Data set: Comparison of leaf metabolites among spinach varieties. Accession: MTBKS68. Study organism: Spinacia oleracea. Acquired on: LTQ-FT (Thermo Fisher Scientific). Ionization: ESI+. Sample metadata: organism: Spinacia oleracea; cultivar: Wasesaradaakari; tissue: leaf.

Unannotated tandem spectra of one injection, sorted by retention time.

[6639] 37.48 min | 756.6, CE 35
above 50% of base peak: 500.2 | 10-50%: 291.0 441.3 463.7 469.2 477.1 478.4 496.4 573.2 599.6 600.6 | below 10%: 454.2 492.5 518.5

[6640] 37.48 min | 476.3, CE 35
above 50% of base peak: 335.3 458.2 | below 10%: 243.4 261.3 304.4 317.3 415.2

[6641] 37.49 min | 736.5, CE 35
above 50% of base peak: 595.3

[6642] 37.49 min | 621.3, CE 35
above 50% of base peak: 561.3 | 10-50%: 593.2 | below 10%: 533.3 562.2 589.2 594.3

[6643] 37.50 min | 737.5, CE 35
above 50% of base peak: 596.3

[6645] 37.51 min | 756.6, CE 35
above 50% of base peak: 496.3 500.3 | 10-50%: 478.5 494.4 555.2 573.4 739.5 | below 10%: 518.6

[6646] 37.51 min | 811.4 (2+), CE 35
above 50% of base peak: 737.1 | 10-50%: 666.4 680.2 680.9 722.9 736.4 788.5 793.8 1165.5 | below 10%: 728.2 1066.5 1164.5 1166.5 1222.5

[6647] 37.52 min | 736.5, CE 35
above 50% of base peak: 595.3

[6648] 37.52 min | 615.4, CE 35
above 50% of base peak: 523.3 | 10-50%: 221.1 597.3 | below 10%: 181.1 261.3 363.2 389.4 429.4 457.3 505.4 509.4 541.4 557.4 579.4

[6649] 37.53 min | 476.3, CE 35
above 50% of base peak: 335.2 458.1 | 10-50%: 415.2 | below 10%: 243.3 261.3 304.3

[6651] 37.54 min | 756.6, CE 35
above 50% of base peak: 500.3 | 10-50%: 478.5 486.3 496.6 573.0 599.9 600.6 611.9 615.8 643.4 | below 10%: 516.3 601.6 614.5 710.0

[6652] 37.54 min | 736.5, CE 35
above 50% of base peak: 595.4

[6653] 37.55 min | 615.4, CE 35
above 50% of base peak: 523.3 597.3 | 10-50%: 221.2 505.3 579.4 | below 10%: 209.1 247.2 297.2 387.2 389.2 417.2 465.3 509.4 557.3

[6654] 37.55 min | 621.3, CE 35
above 50% of base peak: 561.2 | 10-50%: 589.2 593.2 | below 10%: 529.2 533.2 562.2 594.3

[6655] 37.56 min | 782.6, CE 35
above 50% of base peak: 553.5 554.2 599.3 610.4 641.4 642.4 651.4 736.4 | 10-50%: 502.7 522.1 622.2 663.3 746.4 771.4

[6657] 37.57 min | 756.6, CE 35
above 50% of base peak: 496.3 500.5 601.8 | 10-50%: 478.5 573.2 597.5 629.6 | below 10%: 422.0 502.3 518.3 599.7 600.8 710.1

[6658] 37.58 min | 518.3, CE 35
above 50% of base peak: 184.1 500.3

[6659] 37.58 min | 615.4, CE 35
above 50% of base peak: 523.3 597.3 | 10-50%: 221.2 579.3 | below 10%: 207.2 247.2 287.3 289.1 389.2 417.2 505.3 509.3 541.4 557.4

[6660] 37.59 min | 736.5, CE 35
above 50% of base peak: 595.3

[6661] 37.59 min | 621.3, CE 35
above 50% of base peak: 561.3 | 10-50%: 593.2 | below 10%: 487.2 529.2 533.2 562.4 589.2 594.3

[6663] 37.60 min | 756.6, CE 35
above 50% of base peak: 496.4 500.5 | 10-50%: 478.2 491.7 502.6 518.2 573.2 599.7 600.5 710.5 | below 10%: 320.4 419.4 601.1 720.2

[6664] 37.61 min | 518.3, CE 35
above 50% of base peak: 184.2 500.3

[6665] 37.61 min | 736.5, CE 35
above 50% of base peak: 595.3

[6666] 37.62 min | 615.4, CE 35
above 50% of base peak: 523.3 597.3 | 10-50%: 221.3 505.2 | below 10%: 195.1 207.2 247.2 389.3 417.2 429.4 509.4 541.4 557.3 579.3

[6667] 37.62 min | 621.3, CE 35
above 50% of base peak: 561.3 | 10-50%: 589.2 593.3 | below 10%: 529.1 533.3 562.3 594.3

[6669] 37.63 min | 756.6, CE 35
above 50% of base peak: 496.3 500.4 | 10-50%: 478.5 573.3 599.5 600.4 710.2 | below 10%: 290.3 320.2 421.9 450.1 736.3

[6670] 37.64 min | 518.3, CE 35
above 50% of base peak: 184.2 500.3

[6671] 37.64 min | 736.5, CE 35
above 50% of base peak: 595.3

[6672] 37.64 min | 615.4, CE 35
above 50% of base peak: 523.3 597.3 | 10-50%: 221.2 505.3 557.3 579.4 | below 10%: 287.2 363.2 389.3 411.2 429.3 457.3 509.3 541.3

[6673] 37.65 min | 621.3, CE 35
above 50% of base peak: 561.2 | 10-50%: 589.2 593.3 | below 10%: 487.2 529.3 533.2 562.3 594.4

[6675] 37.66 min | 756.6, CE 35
above 50% of base peak: 478.2 496.3 500.4 | 10-50%: 419.1 431.5 453.4 490.2 502.3 545.7 554.2 599.5 600.5 709.9 734.4

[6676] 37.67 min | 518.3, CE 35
above 50% of base peak: 184.2 500.3

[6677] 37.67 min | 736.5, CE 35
above 50% of base peak: 595.3

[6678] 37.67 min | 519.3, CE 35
above 50% of base peak: 184.1 501.4 | 10-50%: 185.2 500.4

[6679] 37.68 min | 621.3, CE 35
above 50% of base peak: 561.3 | 10-50%: 589.2 593.2 | below 10%: 529.3 533.3 562.2

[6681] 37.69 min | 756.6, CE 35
above 50% of base peak: 496.4 500.5 | 10-50%: 377.1 477.6 478.2 505.3 573.5 600.7 601.6 609.4 610.0 738.4 | below 10%: 507.3 594.1

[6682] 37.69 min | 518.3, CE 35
above 50% of base peak: 184.1 500.3

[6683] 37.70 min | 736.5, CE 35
above 50% of base peak: 595.4

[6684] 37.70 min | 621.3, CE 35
above 50% of base peak: 561.3 | 10-50%: 589.2 593.3 | below 10%: 487.2 529.2 533.3 562.3

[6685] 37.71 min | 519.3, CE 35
above 50% of base peak: 184.1 501.3 | 10-50%: 185.2 500.4

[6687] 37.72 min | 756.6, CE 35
above 50% of base peak: 496.2 500.4 553.8 600.5 | 10-50%: 478.4 506.5 513.2 518.2 601.8 703.3 723.8 | below 10%: 503.2 541.4 609.2

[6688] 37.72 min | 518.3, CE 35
above 50% of base peak: 184.2 500.3

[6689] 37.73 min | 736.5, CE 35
above 50% of base peak: 595.3

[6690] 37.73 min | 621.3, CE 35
above 50% of base peak: 561.2 | 10-50%: 593.3 | below 10%: 529.3 533.2 562.3 589.3

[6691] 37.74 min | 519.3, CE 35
above 50% of base peak: 184.1 501.3 | 10-50%: 185.2

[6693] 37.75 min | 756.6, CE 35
above 50% of base peak: 500.3 | 10-50%: 478.3 496.4 518.3 573.6 599.5 601.6 615.9 647.3 710.2 | below 10%: 494.4 519.3 609.1

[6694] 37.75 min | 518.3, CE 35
above 50% of base peak: 184.1 500.3

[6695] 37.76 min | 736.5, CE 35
above 50% of base peak: 595.3

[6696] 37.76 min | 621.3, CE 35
above 50% of base peak: 561.2 | 10-50%: 593.3 | below 10%: 529.1 533.2 562.3 589.2

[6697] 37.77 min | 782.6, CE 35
above 50% of base peak: 364.3 610.6 641.4 708.2 764.0 | 10-50%: 287.0 455.4 470.3 500.6 504.6 520.4 623.5 642.3 652.3

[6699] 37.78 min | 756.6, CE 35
above 50% of base peak: 432.4 496.1 500.5 609.4 | 10-50%: 478.4 506.0 573.5 599.9 600.6 601.4 623.4 676.4 710.1 718.4

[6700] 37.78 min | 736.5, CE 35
above 50% of base peak: 595.4

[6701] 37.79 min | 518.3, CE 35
above 50% of base peak: 184.1 500.3

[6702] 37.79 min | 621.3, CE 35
above 50% of base peak: 561.2 | 10-50%: 589.2 593.3 | below 10%: 487.3 529.2 533.3 562.3 594.4

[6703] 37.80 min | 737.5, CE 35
above 50% of base peak: 596.4 | 10-50%: 595.7

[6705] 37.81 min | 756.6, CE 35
above 50% of base peak: 478.2 496.1 500.5 | 10-50%: 491.0 518.5 530.3 573.1 600.3 600.9 637.3 697.2 | below 10%: 453.3 601.6 644.2

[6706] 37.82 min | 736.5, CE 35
above 50% of base peak: 595.4

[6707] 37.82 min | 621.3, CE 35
above 50% of base peak: 561.2 | 10-50%: 589.2 593.3 | below 10%: 529.2 533.3 562.3 594.4

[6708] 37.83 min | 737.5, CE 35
above 50% of base peak: 596.5 | 10-50%: 595.6

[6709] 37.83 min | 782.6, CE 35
above 50% of base peak: 504.5 597.3 619.8 641.1 736.3 750.5 756.4 759.1 764.3 | 10-50%: 521.2 532.6 590.2 652.3 765.4

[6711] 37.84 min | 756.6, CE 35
above 50% of base peak: 500.4 | 10-50%: 345.3 477.3 478.5 496.4 517.9 573.5 600.3 601.5 627.8 | below 10%: 317.5 505.5 709.9

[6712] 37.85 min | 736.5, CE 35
above 50% of base peak: 595.3

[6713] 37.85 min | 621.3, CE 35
above 50% of base peak: 561.3 | 10-50%: 589.2 593.2 | below 10%: 529.1 533.4 562.3

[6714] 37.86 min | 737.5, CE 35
above 50% of base peak: 596.3 | 10-50%: 595.5

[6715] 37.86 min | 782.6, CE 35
above 50% of base peak: 478.6 520.2 549.2 641.5 694.6 708.0 723.1 764.1 | 10-50%: 385.4 477.8 554.1 597.1 610.2 644.4

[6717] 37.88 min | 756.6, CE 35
above 50% of base peak: 477.6 496.4 500.4 | 10-50%: 397.9 478.5 501.4 573.6 600.5 601.3 664.0 | below 10%: 318.3 491.4 615.4 738.2

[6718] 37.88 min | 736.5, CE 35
above 50% of base peak: 595.3

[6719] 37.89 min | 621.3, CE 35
above 50% of base peak: 561.2 | 10-50%: 593.3 | below 10%: 487.2 529.3 533.2 562.2 589.2 594.3

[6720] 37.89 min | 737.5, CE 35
above 50% of base peak: 596.3

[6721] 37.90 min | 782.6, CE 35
above 50% of base peak: 385.4 456.4 522.4 610.3 661.1 667.7 738.4 764.6 | 10-50%: 500.6 502.4 651.5 694.5 726.9 772.6

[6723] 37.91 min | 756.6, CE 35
above 50% of base peak: 478.2 496.2 600.7 | 10-50%: 500.3 599.5 614.6 643.3 675.9 | below 10%: 283.7 494.3 518.5 546.1 594.2 739.5

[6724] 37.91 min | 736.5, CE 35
above 50% of base peak: 595.4

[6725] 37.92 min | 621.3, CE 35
above 50% of base peak: 561.3 | 10-50%: 593.2 | below 10%: 487.3 529.2 533.3 562.3 589.3 594.3

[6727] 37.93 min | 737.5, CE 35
above 50% of base peak: 596.4 | 10-50%: 595.8

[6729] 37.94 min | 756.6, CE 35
above 50% of base peak: 478.3 496.4 500.4 | 10-50%: 553.9 594.3 | below 10%: 335.4 492.4 508.2 518.6 545.7 573.7 599.2 600.8 616.1

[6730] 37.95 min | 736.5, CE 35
above 50% of base peak: 595.4

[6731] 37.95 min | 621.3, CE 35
above 50% of base peak: 561.3 | 10-50%: 593.2 | below 10%: 529.1 533.4 562.3 589.3 594.3

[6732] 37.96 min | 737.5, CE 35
above 50% of base peak: 596.2

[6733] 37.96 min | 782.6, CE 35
above 50% of base peak: 504.4 518.4 641.5 647.9 666.7 667.6 708.9 | 10-50%: 420.5 519.2 525.1 537.5 597.5 707.8 737.0

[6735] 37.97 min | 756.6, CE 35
above 50% of base peak: 478.3 496.3 500.4 | 10-50%: 314.1 421.8 573.0 573.7 600.6 666.6 | below 10%: 518.6 576.1 614.5 615.5 729.1

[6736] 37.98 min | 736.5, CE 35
above 50% of base peak: 595.3

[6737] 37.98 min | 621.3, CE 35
above 50% of base peak: 561.2 | 10-50%: 593.3 | below 10%: 529.2 533.2 562.3 589.2

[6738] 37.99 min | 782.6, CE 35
above 50% of base peak: 243.9 475.4 502.5 522.5 610.2 738.3 | 10-50%: 268.2 471.2 520.6 577.5 641.5 646.5 651.3 736.4

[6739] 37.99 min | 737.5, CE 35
above 50% of base peak: 596.5 | 10-50%: 595.9

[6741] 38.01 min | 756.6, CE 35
above 50% of base peak: 478.4 496.3 500.3 | 10-50%: 518.5 553.7 573.4 594.5 600.6 615.2 616.1 | below 10%: 519.3 601.7 709.5 713.0

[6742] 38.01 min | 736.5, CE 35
above 50% of base peak: 595.3

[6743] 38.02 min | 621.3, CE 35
above 50% of base peak: 561.3 | 10-50%: 593.3 | below 10%: 487.2 529.2 533.3 562.3 589.2

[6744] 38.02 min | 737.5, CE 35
above 50% of base peak: 596.3

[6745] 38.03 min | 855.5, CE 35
above 50% of base peak: 577.2 595.4 | 10-50%: 317.3 500.4 599.4 809.5 819.5 837.6 | below 10%: 313.3 483.3 496.5 613.7 707.4 774.0

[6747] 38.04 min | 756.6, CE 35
above 50% of base peak: 478.5 500.4 573.6 | 10-50%: 496.2 557.3 644.3 710.3

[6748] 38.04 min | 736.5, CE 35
above 50% of base peak: 595.3
